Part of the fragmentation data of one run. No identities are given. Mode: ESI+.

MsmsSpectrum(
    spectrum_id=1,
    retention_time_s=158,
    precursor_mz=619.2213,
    mz=[261.0833,289.9438,291.9375,309.9496,321.1052,322.1098,331.9525,349.9676,351.9600,353.9562,393.9700,413.9761,415.9726,455.9874,457.9772,475.9944,477.9875,478.9808,538.0032,540.0064,541.0082,558.0150],
    intensity=[21,7,5,4,100,15,9,6,7,5,15,9,6,14,4,15,27,4,5,75,7,32]
)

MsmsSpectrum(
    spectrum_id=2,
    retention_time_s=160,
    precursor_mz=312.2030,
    mz=[109.0743,110.0346,121.0722,133.0755,135.0282,135.0910,137.0820,145.0754,163.1224,164.1264,175.1194,180.0879,181.0903,187.1224,189.1313,205.1410,217.1315,222.1707,235.1431,253.1542,295.1716,312.2050],
    intensity=[3,3,3,3,4,4,3,3,55,5,3,100,6,4,3,6,4,11,8,14,3,5]
)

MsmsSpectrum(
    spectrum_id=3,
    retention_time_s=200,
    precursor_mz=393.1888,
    mz=[146.0610,148.0735,149.0244,163.0398,175.0835,191.0819,192.0825,205.0991,210.1109,219.0757,232.1105,263.1357,273.1236,288.1360,289.1169,290.1209,316.1307,331.1407,332.1491,348.2005,375.1999,393.1874],
    intensity=[39,69,26,33,30,58,28,32,40,30,29,33,26,66,100,29,31,59,35,43,35,88]
)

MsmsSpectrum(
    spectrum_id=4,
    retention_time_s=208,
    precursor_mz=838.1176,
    mz=[130.0503,144.0809,145.0827,168.1125,171.0952,217.0957,218.0995,257.0971,341.1346,391.1813,445.6614,477.9915,494.2274,501.9799,504.2455,540.0016,541.0063,622.0283,622.1761,623.0281,624.0410,835.2865],
    intensity=[1,19,4,1,2,23,4,1,1,1,1,3,1,1,1,3,1,100,1,13,2,2]
)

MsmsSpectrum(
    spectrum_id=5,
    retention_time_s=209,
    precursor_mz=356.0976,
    mz=[119.0469,136.0753,145.0735,149.1077,156.0268,162.0546,163.0382,163.0868,165.0574,189.1021,194.0974,195.1123,200.0696,207.1152,228.0635,230.0813,232.0594,246.0720,256.0592,268.1238,268.1367,274.0687],
    intensity=[32,100,23,22,41,42,63,26,25,26,24,24,44,34,66,44,51,27,76,29,24,38]
)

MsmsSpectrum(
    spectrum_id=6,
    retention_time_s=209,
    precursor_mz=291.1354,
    mz=[86.0602,87.0471,110.0628,119.0608,133.0775,140.0929,158.0858,160.0843,163.1230,189.1030,200.1095,203.0821,203.1051,204.1044,205.0966,206.1003,231.1143,245.1256,246.1541,248.1344,273.1230,291.1382],
    intensity=[32,23,27,71,34,25,28,39,32,24,32,25,28,46,66,29,25,44,24,30,42,100]
)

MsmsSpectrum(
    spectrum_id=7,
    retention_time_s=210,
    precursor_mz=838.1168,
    mz=[114.1026,144.0802,163.0390,190.0981,217.0969,218.0940,277.0960,310.1334,314.1487,357.0652,373.2350,450.1343,539.9994,552.3146,569.2508,590.2191,607.2521,622.0294,623.0447,835.3420,836.2797,836.3570],
    intensity=[10,23,11,9,50,8,8,7,8,13,7,13,14,7,8,8,7,100,17,8,10,10]
)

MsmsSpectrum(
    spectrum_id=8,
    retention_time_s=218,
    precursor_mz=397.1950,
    mz=[121.0799,127.0408,147.0440,148.0475,160.0753,163.0880,167.1178,175.0816,180.1018,187.0888,205.1034,218.1149,228.1099,233.0577,235.1023,235.1426,257.0978,291.1390,311.1626,313.1548,395.1691,395.1982],
    intensity=[10,10,100,22,13,12,10,10,10,12,14,20,10,11,14,11,11,13,11,21,12,16]
)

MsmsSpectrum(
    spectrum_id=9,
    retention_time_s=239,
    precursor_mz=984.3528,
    mz=[125.0560,142.0868,142.1134,145.0285,160.0965,163.0357,167.0905,177.0531,178.0624,268.1227,317.0651,321.0916,322.1472,327.1443,335.0666,339.1083,340.1063,391.1734,501.1629,631.2267,661.2045,984.3538],
    intensity=[14,61,8,17,100,7,6,83,11,7,14,7,27,7,8,22,9,8,8,7,6,15]
)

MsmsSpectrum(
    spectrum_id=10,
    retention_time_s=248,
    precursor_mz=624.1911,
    mz=[124.0384,145.0274,145.0427,163.0386,177.0538,178.0573,269.9355,289.9435,290.9291,317.0658,331.9542,351.9598,393.9709,413.9767,415.9723,455.9857,475.9948,477.9877,540.0052,541.0049,558.0177,622.0280],
    intensity=[2,2,2,2,11,2,2,2,1,4,2,1,5,3,2,3,3,6,16,2,5,100]
)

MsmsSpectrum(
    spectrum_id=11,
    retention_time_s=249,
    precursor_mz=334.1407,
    mz=[120.0799,127.0447,134.0945,139.0375,146.0578,160.0978,163.1206,167.0310,177.0520,188.0694,204.1139,216.1074,221.0944,229.1312,234.1216,242.1019,246.1249,248.1420,315.1725,316.1695,332.1626,332.1986],
    intensity=[26,28,35,30,47,29,29,35,44,100,28,33,27,49,27,27,30,28,41,30,52,41]
)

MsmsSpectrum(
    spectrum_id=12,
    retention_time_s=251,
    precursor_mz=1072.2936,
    mz=[119.0485,147.0435,148.0469,167.0338,168.0369,169.0483,214.0522,257.0821,258.0430,293.1013,294.1030,295.0792,317.0638,329.0843,335.0752,347.0757,365.0838,414.1198,420.0952,459.1268,460.1304,479.1186],
    intensity=[10,100,8,95,9,9,7,6,19,73,10,9,23,13,17,9,9,10,11,23,9,7]
)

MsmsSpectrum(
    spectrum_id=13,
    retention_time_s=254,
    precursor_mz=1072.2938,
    mz=[147.0429,148.0480,167.0331,213.0923,214.0574,232.0629,258.0427,275.0942,293.0995,294.1023,317.0643,335.0718,414.1236,415.1167,420.0952,459.1263,460.1323,479.1244,600.1292,694.8195,771.2069,919.2650],
    intensity=[100,18,98,14,19,20,58,20,99,25,67,34,21,17,36,26,16,28,14,13,18,14]
)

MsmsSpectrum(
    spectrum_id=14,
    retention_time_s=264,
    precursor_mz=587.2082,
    mz=[95.0495,111.0461,119.0480,134.0683,147.0435,148.0475,163.0389,165.0899,169.0518,187.0775,194.0421,195.0452,211.0717,213.0935,233.0831,259.0911,260.0765,278.0851,293.1004,294.1072,317.0668,585.2943],
    intensity=[4,4,4,4,100,8,9,4,5,5,8,4,25,9,4,22,8,5,35,7,16,4]
)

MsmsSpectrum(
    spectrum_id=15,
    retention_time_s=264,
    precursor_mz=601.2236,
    mz=[102.0925,114.0533,119.0493,128.1031,130.0495,147.0434,148.0502,163.0407,167.0328,213.0892,226.0745,256.0776,274.0941,291.1156,292.0995,293.0998,294.1071,317.0667,356.0742,439.1643,599.2588,599.3863],
    intensity=[15,7,7,6,9,100,10,7,11,10,6,6,7,8,12,34,8,20,6,6,6,18]
)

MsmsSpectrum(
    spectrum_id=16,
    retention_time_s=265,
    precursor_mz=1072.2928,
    mz=[111.0434,147.0437,148.0468,167.0335,168.0364,169.0505,185.0440,209.0437,213.0903,257.0802,258.0424,275.0906,277.0690,293.1009,294.1055,295.0828,317.0653,329.0861,335.0760,420.0944,459.1261,460.1326],
    intensity=[5,78,8,100,10,6,5,6,6,5,19,11,6,62,11,5,11,8,20,7,32,7]
)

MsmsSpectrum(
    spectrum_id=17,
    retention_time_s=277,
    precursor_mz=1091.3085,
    mz=[147.0443,275.0906,293.1010,294.1033,303.0546,317.0647,318.0690,319.0714,415.0737,479.1169,480.1213,481.1342,641.1703,642.1783,771.2097,772.2103,773.2195,801.2205,933.2657,934.2690,935.2638,963.2799],
    intensity=[13,3,13,4,2,100,16,2,3,34,9,3,8,3,22,9,3,4,30,17,5,3]
)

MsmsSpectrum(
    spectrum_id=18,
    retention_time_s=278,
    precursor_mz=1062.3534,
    mz=[147.0435,293.1000,294.1043,317.0656,318.0695,347.0758,426.1237,442.1454,444.1260,445.1335,479.1171,604.1991,605.2043,606.2004,771.2149,772.2104,933.2570,934.2690,1058.3397,1059.3555,1060.3556,1062.3616],
    intensity=[37,53,13,100,21,13,20,19,55,14,32,20,23,15,40,14,40,14,22,50,34,19]
)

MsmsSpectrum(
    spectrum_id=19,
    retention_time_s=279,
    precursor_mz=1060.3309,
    mz=[147.0440,293.1005,294.1055,317.0652,318.0703,426.1162,444.1280,445.1301,446.1376,479.1186,480.1200,588.1713,589.1730,604.2010,606.1740,771.2122,772.2097,898.2795,933.2643,934.2657,1058.3457,1060.3341],
    intensity=[26,30,7,100,11,26,58,15,6,36,9,21,7,12,9,35,11,6,48,23,14,9]
)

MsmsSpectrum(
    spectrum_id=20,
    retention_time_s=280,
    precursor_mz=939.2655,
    mz=[111.0440,127.0380,147.0436,148.0468,153.0181,169.0491,173.0572,195.0284,213.0906,257.0784,293.1011,294.1040,303.0500,304.0519,317.0652,318.0687,319.0704,321.0601,322.0630,345.0610,465.1051,757.2016],
    intensity=[6,13,95,10,40,6,5,45,6,5,72,11,42,6,36,27,13,100,21,7,6,6]
)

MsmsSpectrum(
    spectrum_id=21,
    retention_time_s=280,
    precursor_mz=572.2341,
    mz=[111.0426,147.0435,147.0770,148.0461,149.0579,161.0813,173.0625,175.1216,189.1100,197.0641,198.1141,213.0924,216.1208,244.1217,245.1318,262.1255,263.1317,275.1005,280.1433,293.1020,294.1049,317.0663],
    intensity=[12,100,16,22,12,7,10,8,7,9,8,11,17,20,9,16,13,8,8,42,8,18]
)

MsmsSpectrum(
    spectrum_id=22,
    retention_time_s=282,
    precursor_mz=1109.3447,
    mz=[111.0440,147.0430,148.0470,293.1012,294.1067,317.0639,318.0689,329.0637,331.0794,347.0748,348.0811,359.0767,360.0745,473.1232,479.1173,491.1305,492.1326,641.1699,653.1771,654.1815,815.2247,933.2628],
    intensity=[15,57,16,49,20,100,20,25,16,79,14,18,15,15,36,48,15,23,47,33,29,22]
)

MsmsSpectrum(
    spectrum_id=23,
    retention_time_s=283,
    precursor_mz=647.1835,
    mz=[111.0442,112.1381,119.0492,126.0656,129.0584,146.0396,147.0440,148.0440,161.0766,167.0330,183.1510,186.1467,226.1599,257.0783,257.1324,293.1029,294.1044,317.0633,318.0657,335.1594,526.1768,564.2718],
    intensity=[8,5,15,5,6,6,100,9,5,10,8,5,6,5,5,47,10,28,5,5,5,5]
)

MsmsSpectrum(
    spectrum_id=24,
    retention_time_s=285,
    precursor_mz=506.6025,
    mz=[85.0823,119.0510,120.1034,129.1007,130.0533,147.0427,163.0429,177.1014,178.0544,195.1135,213.1283,215.1351,294.1119,313.1633,317.0657,318.0688,331.1629,367.7018,374.1787,398.1354,504.2461,504.2608],
    intensity=[13,22,14,23,13,74,14,15,16,16,15,17,15,18,100,39,19,13,14,14,13,15]
)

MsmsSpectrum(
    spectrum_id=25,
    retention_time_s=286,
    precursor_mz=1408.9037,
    mz=[317.0658,318.0693,319.0695,479.1186,480.1212,481.1219,771.2123,772.2150,773.2153,774.2225,933.2651,934.2681,935.2710,936.2716],
    intensity=[100,19,3,32,10,3,37,18,5,1,66,35,12,4]
)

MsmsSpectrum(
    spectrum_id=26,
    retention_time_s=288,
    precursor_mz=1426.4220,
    mz=[147.0439,293.1050,317.0654,318.0681,319.0703,335.0729,479.1183,479.1888,480.1202,481.1242,771.2121,772.2133,773.2154,801.2258,933.2642,934.2663,935.2701,936.2763,963.2701,964.2784,973.2612,974.2674],
    intensity=[3,3,100,23,3,4,39,2,13,2,35,19,6,3,73,39,15,6,4,3,5,2]
)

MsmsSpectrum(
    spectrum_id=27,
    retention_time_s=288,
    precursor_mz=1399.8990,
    mz=[293.1049,303.0458,317.0650,317.1778,318.0685,319.0711,335.0775,465.1842,467.1547,467.2073,479.1176,480.1245,481.1223,771.2047,771.6248,772.2169,773.2176,775.1526,933.2639,934.2669,935.2694,936.2751],
    intensity=[2,4,100,2,17,4,3,2,2,3,32,10,3,36,2,18,6,2,52,43,13,3]
)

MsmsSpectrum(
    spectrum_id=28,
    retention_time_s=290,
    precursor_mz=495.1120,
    mz=[119.0466,124.0224,147.0438,162.1089,167.0326,168.0354,170.9928,177.0576,185.0200,226.1593,295.0438,317.0659,317.1232,333.0608,334.0654,353.1767,367.2053,377.1774,391.0364,391.1978,414.0914,493.2468],
    intensity=[25,18,59,18,100,24,18,19,18,19,21,83,37,61,29,19,21,20,20,18,19,19]
)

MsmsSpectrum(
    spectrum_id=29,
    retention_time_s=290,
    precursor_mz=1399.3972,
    mz=[111.0418,293.1014,296.1284,317.0648,318.0706,319.0692,335.0735,336.1154,449.1997,463.1287,479.1179,480.1270,771.2109,772.2145,773.2190,776.8699,801.2181,821.3198,933.2587,934.2669,935.2719,963.2595],
    intensity=[6,9,7,100,24,8,18,6,7,7,31,9,45,12,6,6,7,6,60,28,10,8]
)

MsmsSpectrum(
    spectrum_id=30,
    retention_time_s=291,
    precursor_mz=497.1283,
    mz=[99.0415,139.0393,147.0429,148.0486,167.0347,168.0364,203.0228,209.0478,214.1589,221.0277,223.1079,259.0212,277.0441,297.1491,303.0522,315.0491,317.0620,318.0644,321.0683,335.0818,391.0325,409.0451],
    intensity=[27,21,100,17,98,19,18,36,16,17,25,18,25,20,19,21,38,20,17,19,42,25]
)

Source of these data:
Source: Solanum tuberosum
MS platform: maXis Impact
Material: potato tuber
Treatment: Fries
Flesh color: Purple
Method: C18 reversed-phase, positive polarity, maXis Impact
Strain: Purple Majesty
Study: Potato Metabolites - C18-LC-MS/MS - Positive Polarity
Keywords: Potato metabolites
